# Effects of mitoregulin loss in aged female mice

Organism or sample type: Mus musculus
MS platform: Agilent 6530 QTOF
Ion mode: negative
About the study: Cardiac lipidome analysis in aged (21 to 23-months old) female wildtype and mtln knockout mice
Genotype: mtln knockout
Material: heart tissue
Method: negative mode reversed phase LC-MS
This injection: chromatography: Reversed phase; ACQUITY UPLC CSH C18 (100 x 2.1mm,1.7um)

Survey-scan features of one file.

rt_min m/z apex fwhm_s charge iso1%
13.09 876.6 2.8e2 16 - -
13.11 181.1 4.1e2 5 - -
13.16 827.6 2.9e2 20 - -
13.17 585.3 3.5e2 13 - -
13.18 1226.9 3.2e2 6 1 97
13.23 789.5 3.2e2 13 - -
13.27 832.6 2.7e2 16 - -
13.36 1450.0 3.9e2 8 1 73
13.37 1402.0 3.3e2 6 1 87
13.40 828.6 2.8e2 6 - -
13.40 1476.0 2.6e2 5 - -
13.42 778.6 2.7e2 4 - -
13.47 130.0 5.0e2 23 - -
13.47 103.0 2.7e2 9 - -
13.54 405.3 3.8e2 9 - -
13.56 233.0 2.7e2 8 - -
13.60 175.0 4.8e2 22 - -
13.62 491.4 3.7e2 36 - -
13.63 747.5 3.0e2 18 - -
13.63 763.5 2.8e2 5 - -
13.64 792.5 3.4e2 18 - -
13.64 585.3 3.3e2 22 - -
13.69 788.5 4.3e2 22 - -
13.69 774.5 4.2e2 18 - -
13.70 766.5 3.1e2 15 - -
13.72 746.5 3.9e2 23 - -
13.73 1404.0 4.0e2 5 1 77
13.74 211.9 4.4e2 4 - -
13.77 103.0 4.0e2 18 - -
13.86 130.0 5.0e2 20 - -
13.87 585.3 3.0e2 9 - -
13.87 316.9 3.0e2 3 - -
13.91 855.6 3.2e2 21 - -
13.91 119.0 3.0e2 6 - -
13.92 968.0 2.4e2 6 - -
13.95 175.0 4.9e2 25 - -
13.98 405.3 4.4e2 13 - -
14.07 119.0 2.7e2 9 - -
14.08 378.3 4.7e2 47 - -
14.08 585.3 2.7e2 7 - -
14.11 316.9 2.8e2 7 - -
14.15 130.0 5.0e2 18 - -
14.15 746.5 3.0e2 18 - -
14.17 788.5 3.8e2 16 - -
14.19 830.6 3.0e2 16 - -
14.20 880.6 4.0e2 21 - -
14.25 194.9 4.8e2 10 - -
14.26 276.8 5.7e2 6 - -
14.26 802.6 3.3e2 17 - -
14.31 774.5 3.1e2 16 - -
14.32 491.4 3.7e2 11 - -
14.32 855.6 3.1e2 7 - -
14.33 379.3 4.5e2 96 - -
14.33 378.3 4.2e2 12 - -
14.36 119.0 3.2e2 6 - -
14.36 233.0 3.2e2 11 - -
14.37 175.0 4.4e2 10 - -
14.40 405.3 5.4e2 9 - -
14.40 585.3 3.0e2 11 - -
14.52 778.6 2.6e2 8 - -
14.57 932.9 3.9e2 3 - -
14.57 805.6 2.7e2 6 - -
14.58 194.9 4.2e2 16 - -
14.58 491.4 2.5e2 6 - -
14.59 840.5 3.9e2 21 - -
14.62 378.3 3.4e2 9 - -
14.70 149.0 2.7e2 6 - -
14.73 775.5 3.4e2 18 - -
14.73 831.6 3.0e2 17 - -
14.75 747.5 5.2e2 35 - -
14.75 853.6 3.4e2 16 - -
14.76 792.5 5.4e2 36 - -
14.79 766.5 5.0e2 42 - -
14.79 827.6 4.1e2 23 - -
14.79 772.5 3.8e2 36 - -
14.79 879.7 2.6e2 6 - -
14.81 778.6 3.7e2 21 - -
14.81 162.8 3.5e2 18 - -
14.81 868.6 3.4e2 28 - -
14.82 876.6 4.0e2 25 - -
14.82 874.6 3.7e2 21 - -
14.83 380.7 4.8e2 65 - -
14.83 763.5 4.7e2 43 1 52
14.83 748.5 3.2e2 15 - -
14.85 160.8 4.1e2 16 - -
14.88 881.6 2.7e2 11 - -
14.89 893.8 2.9e2 9 - -
14.89 149.0 2.7e2 7 - -
14.90 802.6 5.9e2 43 1 53
14.90 832.6 3.6e2 17 - -
14.90 828.6 3.5e2 21 - -
14.91 855.6 5.2e2 48 - -
14.91 895.8 3.3e2 7 - -
14.92 195.8 3.4e2 14 - -
14.94 252.8 3.2e2 7 - -
14.96 100.9 3.3e2 16 - -
14.96 287.7 3.3e2 10 - -
14.98 197.8 4.4e2 18 - -
14.98 184.9 2.7e2 7 - -
15.04 923.8 2.6e2 10 - -
15.21 446.6 4.9e2 68 - -
15.30 448.6 3.2e2 44 - -
15.31 194.9 4.1e2 51 - -
15.34 378.3 3.1e2 9 - -
15.56 130.0 4.1e2 53 - -
15.62 103.0 3.1e2 20 - -
15.69 826.6 2.6e2 6 - -
15.71 249.0 2.6e2 11 - -
15.84 380.7 2.5e2 5 - -
15.85 103.0 2.9e2 9 - -
15.99 130.0 2.7e2 4 - -
16.00 762.5 2.3e2 4 - -
16.25 181.1 3.9e2 38 - -
16.26 446.6 2.5e2 6 - -
16.26 194.9 2.3e2 4 - -
16.29 249.0 3.5e2 85 - -
16.29 339.2 2.5e2 5 - -
16.30 103.0 2.7e2 6 - -
16.32 852.6 2.6e2 7 - -
16.49 852.6 2.5e2 11 - -
16.50 325.2 4.2e2 189 - -
16.53 491.4 2.3e2 6 - -
16.56 339.2 2.9e2 5 - -
16.56 130.0 2.8e2 13 - -
16.62 378.3 3.9e2 92 - -
16.78 446.6 3.4e2 5 - -
16.80 854.6 2.7e2 21 - -
16.97 147.0 3.2e2 22 - -
17.02 130.0 2.8e2 5 - -
17.07 491.4 2.7e2 23 - -
17.10 339.2 3.9e2 58 - -
17.10 446.6 3.0e2 18 - -
17.14 194.9 2.4e2 4 - -
17.32 249.0 3.0e2 7 - -
17.38 311.2 4.6e2 192 - -
17.38 147.0 3.0e2 7 - -
17.43 380.7 4.8e2 74 - -
17.48 249.0 3.3e2 9 - -
17.52 446.6 2.5e2 14 - -
17.54 379.3 5.1e2 79 - -
17.57 491.4 3.5e2 25 - -
17.64 854.6 3.5e2 16 - -
17.65 452.9 3.7e2 3 - -
17.66 520.9 3.2e2 3 - -
17.67 100.9 3.4e2 4 - -
17.85 211.9 2.5e2 5 - -
